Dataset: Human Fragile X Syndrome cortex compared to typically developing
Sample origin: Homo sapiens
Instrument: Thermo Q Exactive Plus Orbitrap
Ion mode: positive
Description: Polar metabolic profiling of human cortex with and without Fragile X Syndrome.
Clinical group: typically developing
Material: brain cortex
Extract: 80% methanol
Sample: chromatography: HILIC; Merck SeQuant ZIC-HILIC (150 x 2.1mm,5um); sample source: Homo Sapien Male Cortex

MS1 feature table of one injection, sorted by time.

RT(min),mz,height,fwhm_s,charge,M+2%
1.97,559.345,2.4e5,9,-,-
1.97,388.254,2.1e5,10,-,-
1.97,93.070,1.9e5,23,-,-
1.97,343.295,1.8e5,13,-,-
1.97,274.274,1.6e5,19,-,-
1.97,578.366,1.6e5,7,-,-
1.97,304.248,1.6e5,13,-,-
1.97,297.191,1.5e5,6,-,-
1.97,264.268,1.4e5,15,-,-
1.97,314.217,1.2e5,7,-,-
1.97,292.300,1.1e5,7,-,-
1.97,145.101,8.7e4,14,-,-
1.97,124.059,7.2e4,7,-,-
1.97,152.071,6.6e4,13,-,-
1.99,223.154,6.1e5,9,-,-
1.99,234.116,5.3e5,9,-,-
1.99,344.228,3.7e5,7,-,-
1.99,342.239,2.6e5,9,-,-
1.99,528.338,2.1e5,9,-,-
1.99,327.201,1.8e5,6,-,-
1.99,498.327,1.8e5,7,-,-
1.99,193.144,1.7e5,7,-,-
1.99,542.354,1.3e5,9,-,-
1.99,353.231,1.2e5,16,-,-
1.99,187.144,1.1e5,17,-,-
1.99,651.353,9.7e4,7,-,-
1.99,210.113,5.5e4,54,-,-
2.02,253.164,5.2e5,7,-,-
2.02,484.312,5.1e5,7,-,-
2.02,300.202,4.1e5,7,-,-
2.02,212.165,3.3e5,7,-,-
2.02,247.111,2.2e5,10,-,-
2.02,454.302,2.1e5,6,-,-
2.02,191.107,2.0e5,23,-,-
2.02,73.026,1.7e5,6,-,-
2.02,558.349,1.6e5,6,-,-
2.02,293.106,1.6e5,6,-,-
2.02,577.575,1.5e5,7,-,-
2.02,332.152,1.5e5,7,-,-
2.02,256.082,1.4e5,6,-,-
2.02,566.551,1.3e5,6,-,-
2.02,207.102,1.2e5,19,-,-
2.02,199.097,1.1e5,22,-,-
2.02,287.142,1.0e5,9,-,-
2.02,349.201,9.4e4,22,-,-
2.02,180.102,9.3e4,13,-,-
2.02,233.154,8.8e4,22,-,-
2.04,440.285,6.2e5,6,-,-
2.04,275.142,6.1e5,4,-,-
2.04,283.175,5.5e5,7,-,-
2.04,209.138,5.3e5,9,-,-
2.04,274.111,5.0e5,7,-,-
2.04,132.012,4.9e5,17,-,-
2.04,396.259,4.6e5,4,-,-
2.04,514.322,4.2e5,7,-,-
2.04,402.233,4.1e5,7,-,-
2.04,121.029,3.9e5,9,-,-
2.04,202.090,3.8e5,12,-,-
2.04,500.307,3.7e5,4,-,-
2.04,410.275,3.1e5,6,-,-
2.04,328.223,2.9e5,7,-,-
2.04,332.218,2.7e5,7,-,-
2.04,446.259,2.6e5,4,-,-
2.04,256.100,2.6e5,9,-,-
2.04,257.149,2.6e5,6,-,-
2.04,302.207,2.5e5,7,-,-
2.04,198.149,2.5e5,7,-,-
2.04,122.027,2.4e5,20,-,-
2.04,200.074,2.4e5,6,-,-
2.04,288.192,2.3e5,7,-,-
2.04,172.133,2.2e5,20,-,-
2.04,209.117,2.1e5,20,-,-
2.04,366.249,2.0e5,9,-,-
2.04,399.261,2.0e5,6,-,-
2.04,153.127,1.8e5,9,-,-
2.04,86.006,1.8e5,19,-,-
2.04,330.137,1.8e5,12,-,-
2.04,251.139,1.8e5,6,-,-
2.04,177.112,1.7e5,16,-,-
2.04,148.043,1.7e5,6,-,-
2.04,283.165,1.7e5,4,-,-
2.04,312.126,1.7e5,7,-,-
2.04,948.330,1.7e5,9,-,-
2.04,490.286,1.7e5,6,-,-
2.04,276.126,1.7e5,7,-,-
2.04,318.181,1.6e5,9,-,-
2.04,213.160,1.6e5,23,-,-
2.04,346.132,1.4e5,4,-,-
2.04,151.039,1.3e5,6,-,-
2.04,233.095,1.3e5,7,-,-
2.04,272.095,1.2e5,10,-,-
2.04,583.198,1.1e5,6,-,-
2.04,314.142,1.1e5,20,-,-
2.04,304.158,9.8e4,6,-,-
2.04,103.055,9.5e4,10,-,-
2.04,200.128,7.0e4,15,-,-
2.04,154.123,7.0e4,20,-,-
2.07,249.127,6.0e5,16,-,-
2.07,456.281,5.9e5,6,-,-
2.07,368.228,5.4e5,7,-,-
